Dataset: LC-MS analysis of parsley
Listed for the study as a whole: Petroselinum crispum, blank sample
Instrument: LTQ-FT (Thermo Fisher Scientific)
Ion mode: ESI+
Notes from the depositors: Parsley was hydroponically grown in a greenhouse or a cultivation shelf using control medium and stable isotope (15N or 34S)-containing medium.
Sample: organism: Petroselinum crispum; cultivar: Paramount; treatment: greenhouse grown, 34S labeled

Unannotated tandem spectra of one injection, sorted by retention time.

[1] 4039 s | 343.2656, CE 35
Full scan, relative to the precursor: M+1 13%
314.336[144]
315.323[77]
325.281[999]

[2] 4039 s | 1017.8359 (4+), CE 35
672.705[506]
855.198[999]
942.654[452]
970.970[938]
998.662[691]
999.527[415]
1063.388[810]
1156.139[406]
1199.398[668]
1268.838[553]

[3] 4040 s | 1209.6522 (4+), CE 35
738.317[492]
868.103[404]
1046.495[531]
1047.451[999]
1191.368[726]
1261.559[403]
1349.656[346]
1355.542[413]
1427.268[406]
1470.003[859]

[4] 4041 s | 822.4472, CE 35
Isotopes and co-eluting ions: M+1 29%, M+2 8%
427.478[37]
445.273[93]
461.723[30]
463.503[240]
571.509[43]
607.400[999]
659.902[36]
751.291[104]
769.510[110]
786.432[68]

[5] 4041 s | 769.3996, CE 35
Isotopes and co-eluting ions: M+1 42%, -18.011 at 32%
304.983[106]
413.136[124]
445.117[108]
463.248[100]
553.479[118]
571.245[168]
607.355[771]
662.725[114]
733.421[320]
751.291[999]

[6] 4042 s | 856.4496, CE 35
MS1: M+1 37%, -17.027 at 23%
353.133[84]
497.430[71]
522.093[83]
605.370[157]
676.126[125]
693.677[450]
694.401[999]
736.346[71]
821.220[116]
838.272[121]

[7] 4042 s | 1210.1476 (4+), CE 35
756.069[361]
1046.796[442]
1047.495[659]
1168.330[367]
1173.613[350]
1261.363[546]
1294.076[387]
1470.081[617]
1476.424[999]
1516.306[395]

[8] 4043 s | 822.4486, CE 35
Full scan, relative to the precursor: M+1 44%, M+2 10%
336.197[43]
445.484[84]
463.317[363]
589.348[56]
595.870[40]
607.281[999]
751.434[93]
766.429[82]
769.337[191]
804.094[63]

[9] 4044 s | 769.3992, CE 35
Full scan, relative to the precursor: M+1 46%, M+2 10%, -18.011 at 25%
445.530[96]
447.544[71]
449.134[79]
463.362[262]
483.074[89]
589.617[141]
607.404[397]
635.444[82]
709.673[66]
751.376[999]

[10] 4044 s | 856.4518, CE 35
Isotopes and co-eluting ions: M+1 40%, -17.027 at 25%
497.419[94]
589.906[39]
604.803[78]
623.406[48]
659.189[218]
694.443[999]
772.164[43]
802.577[45]
821.290[64]
838.586[82]

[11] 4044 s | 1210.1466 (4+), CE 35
787.528[163]
885.460[330]
918.079[328]
1047.144[500]
1173.000[200]
1261.473[277]
1393.207[183]
1448.514[180]
1470.212[315]
1475.840[999]

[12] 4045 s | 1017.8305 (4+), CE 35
670.866[731]
836.337[562]
854.867[892]
887.142[535]
887.923[892]
914.355[994]
927.545[660]
957.612[581]
999.261[999]
1050.372[947]

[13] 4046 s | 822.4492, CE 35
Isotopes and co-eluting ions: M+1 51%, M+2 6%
336.174[63]
427.326[60]
444.505[91]
445.349[138]
463.335[325]
607.424[999]
751.394[139]
769.149[138]
786.980[166]
804.291[64]

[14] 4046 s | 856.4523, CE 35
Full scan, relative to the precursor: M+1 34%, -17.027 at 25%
497.080[398]
605.475[297]
659.536[863]
676.449[278]
694.463[999]
722.214[305]
784.502[494]
802.654[282]
820.075[951]
838.073[266]

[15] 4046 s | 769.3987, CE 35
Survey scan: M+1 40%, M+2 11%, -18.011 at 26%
269.109[185]
395.203[142]
411.352[95]
427.420[98]
463.382[392]
589.467[202]
607.255[999]
633.733[103]
733.482[350]
751.338[801]

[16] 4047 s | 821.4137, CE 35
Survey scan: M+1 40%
335.381[554]
343.282[222]
369.309[438]
377.100[381]
443.280[935]
461.290[999]
479.266[957]
497.428[619]
757.416[188]
803.165[598]

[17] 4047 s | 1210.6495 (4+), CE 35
886.534[159]
1048.300[197]
1102.840[231]
1163.641[313]
1164.699[248]
1261.952[397]
1356.260[541]
1393.859[999]
1476.452[616]
1477.093[435]

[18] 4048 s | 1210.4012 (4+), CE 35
1046.819[216]
1047.546[192]
1102.978[176]
1261.586[502]
1393.635[312]
1421.638[198]
1427.442[170]
1470.658[152]
1476.421[999]
1516.612[152]

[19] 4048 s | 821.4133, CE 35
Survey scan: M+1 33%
335.217[776]
351.231[617]
353.346[647]
377.180[496]
443.426[775]
461.337[734]
475.259[281]
479.351[999]
497.218[998]
803.462[866]

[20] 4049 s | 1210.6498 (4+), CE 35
1030.382[161]
1164.191[228]
1245.519[177]
1261.875[331]
1394.037[415]
1400.293[227]
1438.707[206]
1470.709[536]
1476.605[999]
1777.544[156]

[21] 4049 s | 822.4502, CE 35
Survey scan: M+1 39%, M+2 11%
369.167[82]
379.294[71]
443.302[68]
445.426[88]
464.382[94]
499.325[60]
607.274[135]
608.365[999]
611.287[74]
704.563[66]

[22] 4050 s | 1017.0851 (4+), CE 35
689.789[939]
764.231[670]
837.357[792]
841.887[959]
842.501[697]
855.262[819]
878.554[732]
1077.143[598]
1154.576[666]
1155.627[999]

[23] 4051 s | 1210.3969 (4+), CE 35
410.213[113]
1046.853[129]
1261.021[190]
1261.628[625]
1393.959[267]
1427.047[280]
1467.521[129]
1470.255[347]
1476.242[999]
1697.594[121]

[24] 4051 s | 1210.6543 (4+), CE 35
1048.366[200]
1256.000[93]
1261.538[164]
1393.786[162]
1421.732[81]
1427.281[304]
1427.921[105]
1470.753[407]
1476.670[999]
1620.154[96]

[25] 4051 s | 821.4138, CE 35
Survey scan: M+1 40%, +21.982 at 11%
315.299[324]
335.293[235]
351.194[274]
387.436[294]
443.278[247]
461.357[382]
479.411[999]
623.634[233]
641.192[262]
803.202[405]

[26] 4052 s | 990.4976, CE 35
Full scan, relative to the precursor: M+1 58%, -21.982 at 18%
663.498[78]
680.905[57]
681.542[500]
699.472[122]
810.455[128]
827.859[187]
828.475[999]
843.287[118]
861.291[94]
972.254[75]

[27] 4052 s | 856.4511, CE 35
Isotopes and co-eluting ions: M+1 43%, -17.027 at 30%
487.409[129]
588.463[56]
635.095[56]
677.662[71]
694.560[73]
695.407[999]
785.766[99]
790.335[102]
821.329[138]
839.302[108]

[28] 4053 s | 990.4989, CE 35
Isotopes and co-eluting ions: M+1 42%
663.390[39]
680.899[69]
681.530[397]
699.384[118]
753.227[30]
810.418[120]
828.355[999]
843.199[71]
861.312[62]
972.230[53]

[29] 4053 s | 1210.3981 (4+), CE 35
1045.600[281]
1054.385[239]
1191.409[203]
1222.673[278]
1262.097[224]
1355.886[224]
1393.310[862]
1426.759[272]
1470.475[306]
1476.394[999]

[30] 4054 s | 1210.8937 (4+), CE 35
886.375[183]
1048.351[350]
1054.190[152]
1098.789[302]
1262.277[614]
1356.144[156]
1394.259[367]
1427.721[301]
1470.855[999]
1476.856[821]

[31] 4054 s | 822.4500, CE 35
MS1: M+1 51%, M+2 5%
271.124[238]
464.378[245]
519.229[262]
607.353[375]
608.468[999]
661.630[168]
680.156[241]
747.575[186]
767.048[236]
805.199[959]

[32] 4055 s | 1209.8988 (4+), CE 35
885.006[456]
1047.232[999]
1125.318[130]
1171.727[266]
1191.647[157]
1260.756[116]
1318.334[271]
1355.486[158]
1421.016[231]
1554.950[116]

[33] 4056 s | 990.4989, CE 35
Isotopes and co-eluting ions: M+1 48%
663.466[39]
681.467[458]
699.337[81]
753.557[31]
792.250[36]
810.406[85]
828.313[999]
843.283[79]
861.264[81]
972.475[53]

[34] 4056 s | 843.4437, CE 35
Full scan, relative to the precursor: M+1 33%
558.438[93]
592.460[216]
663.295[60]
681.329[999]
705.437[40]
754.409[58]
771.518[25]
789.457[74]
807.386[69]
825.382[41]

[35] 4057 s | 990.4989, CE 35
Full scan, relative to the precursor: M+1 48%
681.509[135]
682.490[432]
699.257[50]
700.431[125]
811.529[106]
828.546[285]
829.404[999]
844.497[71]
862.415[70]
973.384[90]

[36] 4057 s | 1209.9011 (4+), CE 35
884.456[266]
885.535[386]
1029.571[244]
1047.085[450]
1108.716[155]
1126.938[306]
1191.222[214]
1192.449[150]
1393.008[190]
1475.888[999]

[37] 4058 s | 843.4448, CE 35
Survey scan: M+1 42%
557.916[22]
558.547[66]
592.347[254]
663.382[70]
681.296[999]
705.567[24]
754.408[36]
789.522[64]
807.419[44]
825.408[33]

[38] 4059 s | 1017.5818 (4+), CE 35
462.479[435]
682.288[330]
752.024[458]
785.497[342]
837.170[999]
854.066[423]
998.157[485]
1182.927[325]
1258.565[856]
1530.617[318]

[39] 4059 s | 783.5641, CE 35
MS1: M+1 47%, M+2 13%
270.993[763]
393.202[547]
403.127[999]
443.282[562]
519.295[597]
521.407[456]
651.314[799]
694.171[458]
697.036[626]
765.085[460]

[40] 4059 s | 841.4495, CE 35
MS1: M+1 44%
558.479[75]
590.455[286]
661.219[66]
679.302[999]
703.548[37]
752.444[37]
769.339[28]
787.427[87]
805.486[89]
823.456[28]

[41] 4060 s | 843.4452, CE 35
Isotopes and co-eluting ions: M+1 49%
558.325[68]
591.801[56]
592.506[174]
663.315[69]
681.299[999]
754.440[42]
789.396[62]
807.358[56]
825.438[32]

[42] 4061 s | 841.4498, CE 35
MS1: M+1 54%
558.417[70]
590.327[261]
661.321[79]
679.310[999]
703.542[32]
752.403[48]
787.378[55]
805.382[56]
823.402[20]

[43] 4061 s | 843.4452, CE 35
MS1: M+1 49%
559.502[54]
592.374[71]
593.452[201]
664.444[62]
681.253[163]
682.318[999]
706.467[31]
755.559[29]
790.435[102]
808.454[62]

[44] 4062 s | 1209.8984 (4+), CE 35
866.482[215]
885.253[786]
1046.471[673]
1047.461[999]
1080.373[250]
1295.184[314]
1370.517[315]
1469.823[302]
1475.732[628]
1476.422[257]

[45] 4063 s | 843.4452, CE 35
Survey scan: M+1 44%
559.308[75]
592.201[103]
593.407[252]
664.505[79]
681.325[229]
682.370[999]
755.443[57]
790.503[70]
808.425[70]
826.530[39]

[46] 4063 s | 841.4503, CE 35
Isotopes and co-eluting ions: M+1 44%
558.365[85]
590.462[253]
661.438[79]
679.346[999]
752.186[28]
787.411[58]
805.367[54]
823.446[29]

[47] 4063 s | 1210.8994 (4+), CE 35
1055.505[185]
1192.507[182]
1261.830[712]
1351.003[151]
1393.980[213]
1394.583[177]
1427.515[273]
1470.889[318]
1476.887[999]
1893.119[148]

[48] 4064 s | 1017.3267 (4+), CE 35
588.228[886]
777.975[607]
878.568[670]
883.651[579]
955.791[801]
971.525[984]
999.454[893]
1138.905[696]
1156.182[859]
1440.954[999]

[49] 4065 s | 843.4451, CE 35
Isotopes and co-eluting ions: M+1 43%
559.492[62]
592.405[79]
593.371[246]
663.788[35]
664.501[33]
681.236[180]
682.380[999]
706.421[47]
790.443[86]
808.368[67]

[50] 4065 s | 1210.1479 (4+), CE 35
885.372[274]
1047.229[345]
1191.250[352]
1261.294[247]
1355.341[157]
1386.838[158]
1393.396[450]
1427.115[195]
1470.159[139]
1475.967[999]

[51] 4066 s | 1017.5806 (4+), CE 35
308.366[201]
765.342[622]
817.318[216]
837.514[290]
855.390[999]
888.039[383]
981.624[292]
999.359[217]
1183.257[353]
1269.109[778]

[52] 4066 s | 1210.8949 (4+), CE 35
410.344[90]
1048.322[140]
1256.322[203]
1261.790[166]
1394.219[397]
1427.843[271]
1470.791[402]
1471.892[116]
1477.014[999]
1477.868[113]

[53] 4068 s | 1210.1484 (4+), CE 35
885.304[295]
1047.431[999]
1130.338[227]
1212.663[249]
1426.857[604]
1470.130[591]
1475.795[762]
1476.433[382]
1666.701[276]
1765.556[379]

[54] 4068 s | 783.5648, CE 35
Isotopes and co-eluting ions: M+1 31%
285.756[502]
403.136[999]
419.505[309]
503.147[482]
518.994[266]
570.608[239]
651.101[765]
697.328[226]
751.408[380]
765.476[315]

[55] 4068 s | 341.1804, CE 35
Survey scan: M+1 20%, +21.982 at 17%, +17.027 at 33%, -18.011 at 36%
108.967[24]
120.891[21]
135.004[36]
161.060[24]
174.937[21]
245.228[33]
247.232[66]
283.169[22]
305.375[26]
323.200[999]

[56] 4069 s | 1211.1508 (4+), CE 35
810.015[160]
1048.316[169]
1131.749[153]
1169.156[329]
1228.960[209]
1262.666[293]
1394.346[395]
1428.444[333]
1471.588[555]
1477.067[999]

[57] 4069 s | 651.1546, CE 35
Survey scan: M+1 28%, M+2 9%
271.024[891]
272.065[982]
433.294[45]
434.111[33]
475.259[28]
476.119[41]
519.118[202]
520.209[999]
565.575[39]
566.224[111]

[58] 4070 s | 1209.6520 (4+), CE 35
771.669[157]
885.443[219]
1047.558[365]
1163.200[517]
1262.255[205]
1393.575[385]
1427.360[400]
1469.825[819]
1470.617[198]
1475.955[999]

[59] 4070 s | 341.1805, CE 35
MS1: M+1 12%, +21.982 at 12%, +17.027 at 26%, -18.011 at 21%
108.978[21]
120.991[28]
135.035[39]
149.115[26]
283.136[32]
305.222[41]
312.311[68]
323.239[999]

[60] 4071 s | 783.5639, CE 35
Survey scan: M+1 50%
271.138[258]
283.145[332]
403.213[999]
503.292[303]
519.072[380]
571.389[382]
575.802[327]
651.138[548]
747.602[434]
765.257[536]

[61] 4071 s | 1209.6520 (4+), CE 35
755.239[319]
756.527[358]
884.632[912]
918.313[216]
1029.313[484]
1047.395[999]
1080.493[478]
1137.323[231]
1190.834[473]
1364.457[264]

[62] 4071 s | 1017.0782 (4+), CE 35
331.345[720]
567.269[403]
585.992[503]
601.235[799]
650.822[472]
707.365[433]
836.599[999]
854.004[438]
887.034[776]
932.580[754]

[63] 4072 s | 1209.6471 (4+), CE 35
410.486[81]
1103.167[157]
1107.866[81]
1256.164[204]
1261.707[302]
1393.902[299]
1427.462[128]
1470.664[265]
1476.522[999]
1477.126[105]

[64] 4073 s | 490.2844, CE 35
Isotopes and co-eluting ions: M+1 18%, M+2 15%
184.114[24]
234.944[27]
365.064[999]
454.222[25]
454.855[26]
472.296[56]
473.240[27]

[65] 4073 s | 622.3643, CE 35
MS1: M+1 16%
191.036[156]
235.025[143]
278.863[95]
323.065[65]
455.158[62]
496.522[100]
497.215[999]
604.215[30]

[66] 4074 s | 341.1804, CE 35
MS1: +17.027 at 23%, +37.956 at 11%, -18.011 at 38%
121.064[22]
135.048[50]
147.020[29]
209.062[20]
217.049[21]
247.233[42]
298.353[44]
305.202[40]
312.369[67]
323.218[999]

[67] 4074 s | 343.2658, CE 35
307.332[30]
325.146[999]

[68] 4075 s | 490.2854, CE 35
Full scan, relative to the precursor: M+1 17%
147.081[38]
365.052[999]
454.712[46]
472.256[54]

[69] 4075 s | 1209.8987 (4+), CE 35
410.261[72]
1158.418[67]
1261.796[245]
1355.923[65]
1394.390[66]
1427.268[145]
1450.663[89]
1464.385[130]
1470.382[169]
1476.294[999]

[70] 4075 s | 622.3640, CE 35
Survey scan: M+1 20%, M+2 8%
191.051[99]
235.007[150]
278.835[57]
323.053[71]
455.076[109]
497.105[999]

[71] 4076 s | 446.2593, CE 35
214.160[22]
299.181[21]
321.018[999]
339.254[24]
383.050[26]
400.172[38]
410.415[188]
411.124[63]
428.104[224]
429.113[226]

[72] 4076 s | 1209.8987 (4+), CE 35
1054.423[117]
1164.297[193]
1261.684[486]
1387.663[123]
1393.979[324]
1420.699[106]
1421.689[111]
1427.459[164]
1470.629[186]
1476.516[999]

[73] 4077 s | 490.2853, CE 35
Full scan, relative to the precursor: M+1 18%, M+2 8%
146.934[23]
365.162[999]

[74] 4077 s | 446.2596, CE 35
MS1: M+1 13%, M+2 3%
321.059[999]
339.126[20]
409.267[25]
410.493[161]
427.813[64]
428.456[167]
429.072[124]

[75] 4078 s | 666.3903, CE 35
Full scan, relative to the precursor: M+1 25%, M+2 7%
191.063[85]
235.010[140]
278.941[134]
323.031[49]
367.076[64]
411.094[29]
498.954[98]
540.539[85]
541.205[999]
648.110[27]

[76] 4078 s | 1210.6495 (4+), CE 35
1054.427[81]
1261.276[156]
1261.897[209]
1393.408[148]
1394.039[158]
1427.639[208]
1464.702[124]
1470.743[211]
1471.835[83]
1476.646[999]

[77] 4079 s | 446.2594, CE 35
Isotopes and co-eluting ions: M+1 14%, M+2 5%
321.007[999]
409.416[27]
427.224[32]
428.710[334]

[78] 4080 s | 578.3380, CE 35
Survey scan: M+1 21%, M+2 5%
190.934[115]
235.069[95]
279.016[50]
410.994[98]
453.018[999]

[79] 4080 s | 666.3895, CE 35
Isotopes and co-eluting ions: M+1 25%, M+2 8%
190.995[117]
232.919[24]
235.025[125]
279.014[127]
323.015[89]
367.080[70]
453.149[34]
499.061[133]
540.494[123]
541.193[999]

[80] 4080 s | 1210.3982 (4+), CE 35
1065.808[105]
1102.957[177]
1255.324[166]
1261.413[245]
1355.585[115]
1393.511[345]
1427.210[248]
1469.948[244]
1476.301[999]
1765.265[112]

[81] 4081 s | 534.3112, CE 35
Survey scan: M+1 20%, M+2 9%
190.981[108]
234.891[30]
278.949[47]
367.103[102]
408.481[104]
409.146[999]

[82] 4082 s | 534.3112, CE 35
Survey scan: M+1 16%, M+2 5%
190.971[81]
235.043[26]
279.009[33]
366.965[84]
409.099[999]

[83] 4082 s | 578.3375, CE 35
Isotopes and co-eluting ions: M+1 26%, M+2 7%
191.018[99]
235.041[78]
278.993[64]
411.074[103]
453.052[999]

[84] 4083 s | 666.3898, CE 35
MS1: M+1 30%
191.041[92]
234.991[138]
278.938[155]
322.940[67]
366.973[84]
499.042[107]
541.047[999]

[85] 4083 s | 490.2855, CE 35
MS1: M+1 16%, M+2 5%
147.026[27]
365.200[579]
366.142[999]
455.838[63]
473.342[83]

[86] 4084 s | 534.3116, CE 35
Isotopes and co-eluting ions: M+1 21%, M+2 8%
190.945[93]
235.029[29]
279.017[41]
367.066[84]
409.032[999]

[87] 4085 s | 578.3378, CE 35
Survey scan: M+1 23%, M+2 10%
191.041[128]
234.980[97]
278.894[87]
323.018[21]
411.009[102]
453.133[999]

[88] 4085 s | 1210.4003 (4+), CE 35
958.935[155]
1256.667[192]
1261.411[600]
1393.457[264]
1427.268[308]
1464.046[196]
1470.394[240]
1471.772[157]
1476.261[999]
1477.638[203]

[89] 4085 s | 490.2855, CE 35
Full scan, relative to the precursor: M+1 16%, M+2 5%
146.932[36]
148.011[20]
365.076[367]
366.074[999]
455.304[35]
455.954[20]
473.256[40]

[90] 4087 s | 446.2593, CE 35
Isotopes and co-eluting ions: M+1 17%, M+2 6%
279.208[38]
284.318[44]
321.043[380]
322.100[999]
343.267[35]
389.148[37]
403.314[49]
411.010[196]
411.729[149]
428.835[250]

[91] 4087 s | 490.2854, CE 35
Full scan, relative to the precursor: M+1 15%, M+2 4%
146.987[23]
365.234[654]
366.221[999]
455.327[61]
473.088[59]

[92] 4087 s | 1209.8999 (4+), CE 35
884.549[402]
971.280[380]
1047.337[447]
1103.968[461]
1261.083[417]
1393.302[680]
1460.794[423]
1464.161[722]
1470.057[463]
1476.069[999]

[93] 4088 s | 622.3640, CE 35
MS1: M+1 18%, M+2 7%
190.900[104]
192.110[68]
234.988[128]
236.034[57]
279.124[78]
323.839[30]
456.491[49]
497.263[343]
498.167[999]
605.330[69]

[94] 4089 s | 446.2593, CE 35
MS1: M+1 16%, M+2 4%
313.238[98]
321.215[519]
322.179[999]
339.980[53]
340.744[30]
401.006[42]
411.503[397]
427.912[35]
429.140[256]
429.799[441]

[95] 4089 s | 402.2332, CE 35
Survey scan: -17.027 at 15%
269.962[99]
325.669[93]
339.106[413]
340.316[999]
341.259[102]
342.424[247]
374.273[239]
384.230[770]
385.074[990]
393.260[259]

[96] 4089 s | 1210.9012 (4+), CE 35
1103.368[254]
1255.789[162]
1256.609[181]
1261.896[335]
1262.703[184]
1394.290[265]
1428.067[176]
1470.901[446]
1476.958[999]
1478.024[256]

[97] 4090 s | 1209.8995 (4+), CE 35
616.893[366]
661.276[230]
738.613[376]
1034.750[739]
1387.088[328]
1397.405[301]
1426.709[999]
1475.681[540]
1507.282[338]
1820.104[224]

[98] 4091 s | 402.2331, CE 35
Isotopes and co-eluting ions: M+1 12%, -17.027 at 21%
265.268[70]
272.115[84]
325.308[98]
338.311[61]
339.274[59]
342.296[59]
358.860[69]
383.810[246]
384.817[999]
388.208[61]

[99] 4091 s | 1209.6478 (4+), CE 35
410.515[197]
902.293[271]
1261.050[711]
1349.235[207]
1354.468[233]
1393.351[429]
1427.020[552]
1470.029[828]
1475.965[999]
1476.727[280]

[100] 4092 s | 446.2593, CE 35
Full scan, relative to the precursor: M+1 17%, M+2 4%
321.151[377]
322.180[999]
339.827[66]
366.317[32]
386.898[83]
398.893[45]
402.762[54]
411.450[193]
428.376[140]
429.465[519]

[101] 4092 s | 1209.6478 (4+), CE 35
1047.270[505]
1080.365[339]
1103.320[266]
1250.410[242]
1261.290[601]
1340.699[254]
1393.206[603]
1426.858[999]
1460.727[336]
1476.038[823]

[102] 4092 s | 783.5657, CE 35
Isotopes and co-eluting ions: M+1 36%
393.311[181]
402.949[290]
436.517[427]
518.997[182]
571.457[201]
651.129[999]
695.648[203]
737.277[295]
765.042[720]
766.942[297]

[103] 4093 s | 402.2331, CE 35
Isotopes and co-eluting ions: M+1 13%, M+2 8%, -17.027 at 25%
182.185[137]
328.150[183]
331.801[153]
339.773[205]
341.402[163]
342.859[167]
356.130[239]
366.777[209]
384.281[999]
385.190[693]

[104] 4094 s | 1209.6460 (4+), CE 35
884.824[158]
1047.365[161]
1079.977[175]
1393.022[155]
1426.773[197]
1464.048[410]
1475.878[999]
1476.547[195]
1518.019[169]
1756.265[138]

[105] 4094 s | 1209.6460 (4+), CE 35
1141.547[118]
1244.318[116]
1252.807[122]
1256.410[96]
1262.411[164]
1333.304[89]
1394.047[284]
1470.905[383]
1476.847[999]
1477.859[137]

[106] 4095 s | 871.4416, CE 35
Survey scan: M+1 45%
586.380[60]
620.356[136]
674.365[30]
691.458[111]
709.386[999]
733.389[23]
817.432[58]
835.441[30]

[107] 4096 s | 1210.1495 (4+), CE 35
1102.722[177]
1261.071[130]
1348.884[102]
1355.619[145]
1393.217[135]
1427.140[287]
1463.788[148]
1470.026[167]
1475.952[999]
1478.650[123]

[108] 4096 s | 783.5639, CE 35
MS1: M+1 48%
271.248[139]
509.696[259]
517.719[251]
519.159[296]
651.034[999]
692.419[260]
695.066[253]
702.073[364]
708.550[144]
765.121[321]

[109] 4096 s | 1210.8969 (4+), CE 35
1255.857[184]
1262.258[314]
1356.686[251]
1394.039[372]
1422.066[169]
1427.758[221]
1464.907[271]
1471.026[656]
1476.547[347]
1477.204[999]

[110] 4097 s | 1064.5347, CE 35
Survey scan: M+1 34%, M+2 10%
737.473[32]
797.404[22]
866.461[29]
899.067[32]
912.679[21]
960.088[22]
1028.308[576]
1029.494[43]
1046.354[999]

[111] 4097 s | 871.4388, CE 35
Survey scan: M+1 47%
586.427[67]
619.722[27]
620.481[156]
691.310[130]
709.323[999]
733.371[45]
782.489[23]
817.404[63]
835.319[52]
853.350[23]

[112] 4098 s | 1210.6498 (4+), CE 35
410.250[67]
1255.740[123]
1261.808[404]
1356.185[74]
1393.987[246]
1427.433[191]
1428.130[71]
1470.727[111]
1476.542[999]
1477.420[84]

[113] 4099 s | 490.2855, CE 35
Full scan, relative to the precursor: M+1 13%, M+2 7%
146.942[44]
365.115[999]
454.442[54]
472.288[25]
472.941[54]

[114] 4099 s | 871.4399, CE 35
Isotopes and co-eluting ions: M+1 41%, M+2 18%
586.380[59]
620.379[156]
674.421[21]
691.312[114]
709.321[999]
817.552[32]
835.401[36]
853.212[20]

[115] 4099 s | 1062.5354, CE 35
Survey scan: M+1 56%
738.294[22]
866.246[60]
982.125[26]
1000.453[32]
1010.119[35]
1025.914[46]
1028.379[430]
1046.314[999]

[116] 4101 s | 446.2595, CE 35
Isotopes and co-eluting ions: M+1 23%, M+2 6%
242.896[36]
321.173[999]
400.147[53]
409.997[65]
410.665[147]
411.304[61]
427.736[67]
428.687[199]
429.348[87]
437.216[72]

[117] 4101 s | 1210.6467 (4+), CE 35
1261.166[110]
1262.027[145]
1356.204[227]
1393.691[256]
1421.303[159]
1427.747[135]
1438.927[141]
1470.580[371]
1476.632[999]
1477.391[89]

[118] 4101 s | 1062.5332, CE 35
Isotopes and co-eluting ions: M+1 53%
538.952[23]
704.294[21]
771.695[30]
866.212[105]
902.410[47]
917.521[23]
960.129[23]
1028.206[397]
1042.954[21]
1046.358[999]
